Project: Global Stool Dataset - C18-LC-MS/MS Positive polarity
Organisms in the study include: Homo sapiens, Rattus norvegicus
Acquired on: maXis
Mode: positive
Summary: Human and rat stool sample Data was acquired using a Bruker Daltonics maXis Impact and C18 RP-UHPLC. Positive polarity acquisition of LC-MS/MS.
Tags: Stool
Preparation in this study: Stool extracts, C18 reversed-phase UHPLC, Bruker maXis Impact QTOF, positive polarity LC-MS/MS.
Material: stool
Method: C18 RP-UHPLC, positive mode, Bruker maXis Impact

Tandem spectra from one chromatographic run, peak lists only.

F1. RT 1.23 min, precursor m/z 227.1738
116.071 100
160.989 25
178.998 23
161.105 20
170.984 19
97.968 18
210.078 18
134.089 16
207.108 16
118.939 16

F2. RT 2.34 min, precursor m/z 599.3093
599.317 100
246.159 24
175.125 22
197.130 20
102.057 19
229.150 14
225.124 14
354.167 13
138.055 13
247.165 12

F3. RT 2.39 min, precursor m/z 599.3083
599.312 100
175.120 31
102.055 29
225.121 22
246.154 19
136.074 18
138.050 14
197.131 14
253.087 13
197.082 12

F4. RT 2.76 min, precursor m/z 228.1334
158.095 100
143.073 48
168.079 30
183.094 20
127.086 19
130.068 18
154.066 18
159.093 17
166.075 17
156.082 16

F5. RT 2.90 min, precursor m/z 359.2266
143.117 100
197.129 71
169.132 56
189.120 43
217.136 39
243.133 34
201.121 33
132.100 32
242.148 30
146.060 25

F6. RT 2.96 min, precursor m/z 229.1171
183.089 100
146.059 76
202.017 71
158.098 43
186.025 36
172.088 25
128.050 23
154.064 23
184.006 23
142.057 21

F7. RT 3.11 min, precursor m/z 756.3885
245.111 100
299.170 91
359.156 66
512.281 58
214.117 43
185.127 32
513.288 32
398.237 31
328.163 28
370.245 28

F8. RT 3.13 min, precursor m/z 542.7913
157.133 100
185.128 64
186.122 52
299.170 41
175.119 31
214.117 25
228.133 22
347.204 19
229.128 18
158.135 16

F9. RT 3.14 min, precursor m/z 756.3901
245.112 100
185.129 54
299.166 46
512.281 46
186.123 40
370.240 39
359.153 33
157.133 32
467.258 28
398.234 27

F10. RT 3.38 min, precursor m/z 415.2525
133.085 100
159.110 78
173.128 67
216.118 64
215.139 59
129.101 53
116.071 48
229.155 42
290.138 41
187.106 40

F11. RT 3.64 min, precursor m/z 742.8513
244.092 100
216.094 40
199.072 37
400.220 31
632.299 31
426.123 29
175.117 29
398.137 29
401.220 28
212.104 27

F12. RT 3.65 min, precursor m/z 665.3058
244.128 100
120.081 61
147.079 57
279.131 44
226.120 40
285.149 40
470.187 40
262.125 38
201.127 33
198.121 33

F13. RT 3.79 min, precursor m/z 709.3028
259.090 100
388.132 68
217.115 63
175.105 55
241.081 54
120.082 49
370.121 48
231.102 41
322.172 36
344.147 32

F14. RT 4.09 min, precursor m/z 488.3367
488.335 100
201.123 16
229.154 16
120.082 15
227.177 14
258.144 14
116.069 13
185.167 13
129.102 12
136.075 12

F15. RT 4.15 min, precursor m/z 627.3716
245.114 100
270.181 73
171.113 37
229.155 26
383.261 25
185.165 24
213.158 22
129.101 22
289.149 21
624.038 17

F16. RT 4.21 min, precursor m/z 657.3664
657.365 100
164.071 17
182.079 16
136.074 15
215.142 14
347.157 14
335.153 10
129.103 10
130.055 10
180.099 9

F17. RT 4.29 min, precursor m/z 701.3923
701.393 100
229.153 16
129.103 10
173.131 10
389.217 10
276.133 9
136.075 7
180.101 7
201.123 7
228.135 7

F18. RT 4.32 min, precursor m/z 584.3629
229.153 100
227.175 50
199.178 44
120.082 34
129.101 29
187.107 27
230.153 27
201.124 27
180.103 25
143.119 23

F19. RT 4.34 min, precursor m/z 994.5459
768.377 100
769.379 40
671.322 23
994.541 21
770.383 10
769.507 8
672.338 7
324.234 6
574.260 6
456.261 6

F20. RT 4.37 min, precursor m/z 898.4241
244.128 100
245.131 24
147.074 22
358.170 21
580.319 17
245.075 16
324.123 14
227.099 13
215.139 11
139.085 11

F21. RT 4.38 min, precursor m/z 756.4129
342.128 100
572.291 68
441.194 46
213.086 39
526.248 23
625.320 22
573.299 18
343.129 17
413.198 17
442.200 12

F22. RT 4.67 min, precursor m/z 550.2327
425.147 100
187.084 57
205.098 55
120.080 49
180.102 42
260.070 39
274.140 38
228.102 35
273.134 32
392.171 31

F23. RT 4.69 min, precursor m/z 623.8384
622.029 100
159.111 15
540.004 15
558.016 6
477.989 5

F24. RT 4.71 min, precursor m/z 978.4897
272.170 100
201.124 92
429.234 77
255.143 49
175.117 47
542.322 34
614.318 34
314.207 29
202.127 28
969.512 26

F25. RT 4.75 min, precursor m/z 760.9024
201.123 100
219.131 84
229.120 32
173.090 30
129.101 30
445.188 28
272.158 27
328.155 25
199.077 21
516.232 21

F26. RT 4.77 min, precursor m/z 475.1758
166.086 100
321.103 31
218.083 30
167.090 26
120.081 26
136.075 26
290.073 20
309.077 20
181.104 18
180.096 17

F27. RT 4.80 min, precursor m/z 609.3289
344.170 100
343.165 82
609.330 53
345.177 50
470.259 39
180.103 34
129.103 33
469.254 29
120.082 26
466.228 24

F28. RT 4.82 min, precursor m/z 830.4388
342.129 100
213.087 50
738.383 47
441.197 45
738.876 30
666.362 29
175.117 27
554.285 27
526.281 26
157.133 23

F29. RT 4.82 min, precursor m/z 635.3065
343.164 100
344.168 28
635.306 21
467.240 8
510.227 8
511.228 5
466.234 5

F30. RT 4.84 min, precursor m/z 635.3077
343.165 100
344.168 26
635.308 20
467.240 7
510.221 6
511.230 6
466.232 5
345.170 5

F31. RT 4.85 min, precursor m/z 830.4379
342.129 100
213.088 66
441.188 48
413.204 38
442.198 35
262.149 34
157.133 29
554.284 28
738.376 28
129.103 27

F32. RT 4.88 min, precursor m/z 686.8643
342.130 100
213.087 80
157.132 61
594.806 57
595.299 56
185.091 37
441.197 36
635.330 33
245.078 30
413.198 23

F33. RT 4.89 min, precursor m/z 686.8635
342.131 100
213.088 77
594.797 77
595.304 68
185.092 53
157.135 43
175.116 41
185.131 36
180.100 33
441.195 32

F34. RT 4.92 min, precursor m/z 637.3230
344.173 100
343.165 39
637.325 29
345.176 25
469.257 16
512.239 13
470.260 7

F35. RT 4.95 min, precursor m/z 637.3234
344.173 100
343.165 39
637.324 30
345.175 23
469.256 14
512.236 11
470.259 6
513.238 4

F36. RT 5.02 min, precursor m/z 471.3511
345.179 100
166.085 25
346.182 18
180.102 12
199.179 11
285.155 10
156.075 7
344.170 7
126.091 6
227.175 6

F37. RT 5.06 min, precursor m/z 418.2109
294.136 100
295.138 26
235.120 12
249.139 6
180.102 6
418.213 6
234.110 5
120.080 5
296.140 4

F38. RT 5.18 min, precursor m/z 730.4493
244.129 100
261.159 97
233.165 43
159.089 41
215.101 41
180.100 40
245.129 38
120.079 37
173.130 36
439.144 34

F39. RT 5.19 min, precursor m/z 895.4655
187.107 100
244.094 27
209.092 21
216.098 19
357.174 18
624.331 17
298.137 16
188.112 14
316.148 10
387.186 10

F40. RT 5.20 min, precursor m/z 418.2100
294.137 100
295.142 44
180.102 17
206.117 16
296.145 13
275.136 12
343.165 12
401.171 11
249.134 11
280.116 10

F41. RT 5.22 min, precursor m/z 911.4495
350.169 100
437.205 61
120.081 49
376.185 41
911.459 33
332.160 32
253.117 27
245.128 25
217.131 25
463.211 24

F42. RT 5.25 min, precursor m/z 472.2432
180.102 100
347.160 17
303.170 16
181.105 13
168.064 7

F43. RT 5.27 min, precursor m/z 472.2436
180.101 100
347.160 18
303.169 15
168.064 12
181.104 11
124.075 4

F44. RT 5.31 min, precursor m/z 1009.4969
593.333 100
660.336 95
747.361 88
1009.495 74
263.137 72
561.262 71
186.085 70
350.170 66
748.374 56
594.331 51

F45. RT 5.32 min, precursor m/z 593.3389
344.175 100
343.167 89
468.250 54
345.177 49
593.335 40
469.256 40
470.259 10
346.178 6
591.317 5
285.159 5

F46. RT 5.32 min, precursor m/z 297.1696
285.159 100
211.121 57
212.128 25
225.137 25
164.070 25
136.075 24
270.135 24
283.143 24
269.128 23
271.141 23

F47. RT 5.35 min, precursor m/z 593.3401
344.176 100
343.168 92
468.250 53
345.177 50
593.336 44
469.256 38
470.260 10
346.179 6
285.160 5
591.318 5

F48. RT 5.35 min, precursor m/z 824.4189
263.138 100
350.169 48
120.081 45
376.183 40
562.284 33
229.117 18
185.090 17
334.174 16
264.143 15
563.289 14

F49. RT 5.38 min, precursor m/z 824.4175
263.138 100
120.081 56
376.186 53
350.170 37
562.290 28
185.089 23
377.190 17
351.171 17
229.117 16
476.250 15

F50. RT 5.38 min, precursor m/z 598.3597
470.268 100
345.183 78
471.270 76
596.355 52
595.352 51
346.185 38
472.272 14
166.086 9
347.187 5
180.102 4

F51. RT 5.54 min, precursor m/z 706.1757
106.028 100
136.075 71
124.037 60
180.103 56
704.318 51
583.144 44
431.182 39
706.185 39
303.175 34
433.190 32

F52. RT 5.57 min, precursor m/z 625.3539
622.027 100
623.031 31
540.004 16
468.247 13
415.973 7
593.331 7
476.003 7
180.101 7
594.331 7
558.021 7

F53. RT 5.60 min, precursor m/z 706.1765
106.028 100
124.038 35
583.146 35
706.171 31
431.183 25
277.113 23
187.104 22
432.185 20
173.130 20
270.137 20

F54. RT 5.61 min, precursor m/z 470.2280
345.144 100
346.146 23
180.100 11
166.051 5
347.153 4
317.143 4
216.100 4

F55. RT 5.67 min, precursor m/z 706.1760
106.028 100
583.143 56
124.039 35
229.067 32
706.186 23
201.123 19
584.146 19
431.183 18
215.141 18
180.101 17

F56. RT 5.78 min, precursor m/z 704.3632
704.365 100
507.258 36
180.100 24
120.082 24
508.257 24
580.280 19
702.380 18
277.119 16
455.199 15
581.290 15

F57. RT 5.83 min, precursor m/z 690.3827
690.381 100
565.296 30
566.308 13
688.362 13
303.163 10
440.221 9
228.083 9
182.082 9
518.254 8
180.100 8

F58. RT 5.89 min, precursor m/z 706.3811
706.382 100
180.099 34
581.292 17
404.215 16
528.211 14
155.070 12
166.088 12
293.184 11
303.170 11
273.148 10

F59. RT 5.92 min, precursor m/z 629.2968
329.147 100
327.129 66
202.082 45
168.102 42
180.101 41
328.134 37
484.243 36
466.233 32
502.258 32
377.173 30

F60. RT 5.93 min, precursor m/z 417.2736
123.055 100
417.273 50
124.057 10
106.029 6
344.176 5
180.103 4
107.085 4
121.101 4

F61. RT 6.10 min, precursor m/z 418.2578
124.039 100
418.257 52
125.042 7
400.248 6
187.146 6
107.084 4
135.114 4
109.102 4
161.131 4

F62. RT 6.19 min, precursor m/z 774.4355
774.432 100
357.178 85
649.351 62
443.223 42
180.099 37
482.259 30
335.194 30
650.354 27
470.253 26
354.116 23

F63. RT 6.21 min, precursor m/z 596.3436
345.175 100
470.258 84
344.167 42
471.258 33
596.343 28
265.175 26
343.158 23
469.240 21
594.335 19
283.194 18

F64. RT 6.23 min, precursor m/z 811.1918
106.028 100
811.191 47
229.058 20
124.038 16
688.160 15
460.108 14
107.031 12
337.075 5
689.167 5
442.095 5

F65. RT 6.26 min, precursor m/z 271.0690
124.038 100
106.028 40
125.040 13
229.060 12
185.068 11
130.065 4

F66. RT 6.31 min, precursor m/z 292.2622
292.264 100
115.958 11
108.082 10
199.087 9
198.045 9
168.135 8
206.087 8
254.082 8
205.061 7
156.030 7

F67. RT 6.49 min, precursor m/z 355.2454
355.245 100
344.172 33
345.177 23
128.060 21
168.100 19
242.148 17
186.097 16
343.169 16
173.131 16
148.073 16

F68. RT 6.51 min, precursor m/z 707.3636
593.332 100
344.172 89
594.337 44
343.165 40
292.118 40
469.252 35
468.249 33
290.100 29
595.345 24
345.175 21

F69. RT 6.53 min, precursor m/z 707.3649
593.332 100
344.172 74
595.346 45
343.164 37
292.118 34
594.335 34
469.254 27
470.259 25
468.248 24
345.177 24

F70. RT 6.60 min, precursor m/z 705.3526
344.171 100
593.331 97
580.263 63
343.166 55
290.100 43
705.352 41
469.257 38
594.332 36
468.250 34
292.116 31

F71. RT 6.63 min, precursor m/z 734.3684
432.206 100
307.120 44
433.207 29
434.217 23
305.105 13
618.342 11
617.330 10
492.251 10
303.167 9
430.193 9

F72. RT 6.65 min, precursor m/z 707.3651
707.365 100
582.279 42
580.268 23
457.195 23
583.281 15
564.270 15
290.101 15
439.186 14
595.347 12
470.264 11

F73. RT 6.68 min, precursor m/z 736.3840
432.205 100
434.221 61
307.123 50
180.101 33
433.206 31
435.222 18
308.124 9
436.219 7
168.101 7
142.041 6

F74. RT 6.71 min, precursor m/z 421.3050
123.055 100
421.303 51
124.038 19
124.056 13
141.126 6
215.136 5
133.100 5
121.102 4

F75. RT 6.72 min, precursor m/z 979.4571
473.362 100
455.351 55
474.364 42
456.352 22
437.336 22
767.452 20
419.331 15
247.086 15
295.109 15
173.084 15

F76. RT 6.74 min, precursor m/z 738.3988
434.221 100
435.226 20
168.100 11
432.204 10
180.103 9
436.221 9
142.043 8
307.116 6
293.185 5
433.208 4

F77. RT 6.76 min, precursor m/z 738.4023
434.220 100
180.100 33
435.231 30
432.204 17
142.043 12
168.101 9
206.085 9
436.228 8
275.181 7
433.210 7

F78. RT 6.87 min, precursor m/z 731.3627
617.328 100
492.247 52
618.333 34
439.183 20
202.085 13
327.163 13
619.344 10
315.163 10
190.083 9
316.166 7

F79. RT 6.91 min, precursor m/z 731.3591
617.332 100
439.181 80
492.239 58
317.111 50
180.100 47
615.312 39
618.333 35
493.246 20
440.190 20
202.082 18

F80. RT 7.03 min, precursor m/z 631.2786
462.200 100
285.155 62
297.125 47
444.193 45
279.113 34
126.091 31
180.104 25
311.135 23
253.135 23
298.125 22

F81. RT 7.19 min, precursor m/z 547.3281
180.101 100
545.333 59
134.094 43
257.163 37
215.102 31
335.188 30
299.180 25
300.178 25
303.168 21
187.111 19

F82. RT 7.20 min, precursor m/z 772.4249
180.100 100
357.180 99
303.170 66
482.265 53
358.190 28
335.189 25
483.263 24
647.340 19
304.172 18
181.103 13

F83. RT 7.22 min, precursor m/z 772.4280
180.101 100
303.169 70
357.182 63
482.265 48
358.184 33
335.180 26
304.173 22
155.072 17
181.104 16
647.344 15

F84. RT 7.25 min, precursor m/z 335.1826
335.182 100
211.102 38
230.193 34
189.168 33
91.061 32
150.019 32
150.104 32
194.978 32
242.139 32
210.083 31

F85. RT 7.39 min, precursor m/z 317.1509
180.102 100
242.074 20
120.082 19
224.057 18
257.229 14
161.129 13
181.058 11
160.045 10
225.155 10
164.043 10

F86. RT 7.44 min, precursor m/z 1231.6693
635.313 100
510.228 47
1231.670 46
636.315 41
633.293 33
1229.658 22
634.302 17
456.215 16
511.234 15
367.150 10

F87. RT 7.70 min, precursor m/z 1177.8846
357.278 100
358.282 33
375.290 30
376.290 8
339.268 6
359.283 6

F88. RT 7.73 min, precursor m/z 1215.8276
823.540 100
824.543 52
825.543 13
805.534 6
841.551 5
155.070 5
826.548 4

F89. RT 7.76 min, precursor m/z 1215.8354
823.539 100
824.543 54
825.544 15
821.525 9
822.532 7
155.069 7
805.525 7
173.080 5
141.052 5
819.513 4

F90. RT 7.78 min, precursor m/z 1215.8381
820.514 100
821.517 85
819.509 61
822.529 47
155.070 32
435.250 21
373.276 17
823.516 16
173.084 12
391.289 12

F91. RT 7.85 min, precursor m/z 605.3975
401.251 100
401.755 50
392.246 49
410.260 39
392.752 39
309.258 34
355.262 33
447.242 31
373.271 23
410.757 20

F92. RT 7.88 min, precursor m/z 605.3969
401.250 100
392.244 90
410.255 76
401.752 75
355.264 60
392.750 55
309.254 42
447.242 39
357.282 39
373.273 30

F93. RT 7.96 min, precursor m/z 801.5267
413.266 100
411.250 57
414.269 26
412.254 17
391.284 10
373.274 7

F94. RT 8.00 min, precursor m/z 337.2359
337.232 100
131.001 24
149.135 20
335.270 17
112.088 16
196.135 15
97.105 14
218.126 14
109.102 14
173.060 14

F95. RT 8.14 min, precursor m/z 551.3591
180.102 100
136.111 21
259.177 15
181.105 9
137.113 5
124.076 4
337.237 4

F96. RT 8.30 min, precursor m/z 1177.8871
357.282 100
358.283 47
375.290 32
785.595 23
786.598 12
339.268 9
376.293 7
359.284 5

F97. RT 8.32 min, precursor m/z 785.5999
357.284 100
358.284 84
339.268 24
375.289 9
215.180 9
195.137 8
359.285 8
321.258 7
243.210 7
221.153 6

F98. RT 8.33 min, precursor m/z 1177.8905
357.284 100
358.284 86
375.291 69
785.597 28
786.598 23
339.269 23
376.293 15
359.285 10
767.581 7
340.271 6

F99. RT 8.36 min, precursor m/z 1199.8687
415.283 100
416.286 29
807.576 16
433.292 13
808.576 9
417.288 6
434.296 4

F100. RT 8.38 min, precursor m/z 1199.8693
415.283 100
416.285 27
807.576 16
433.292 13
413.265 12
808.580 9
417.286 4
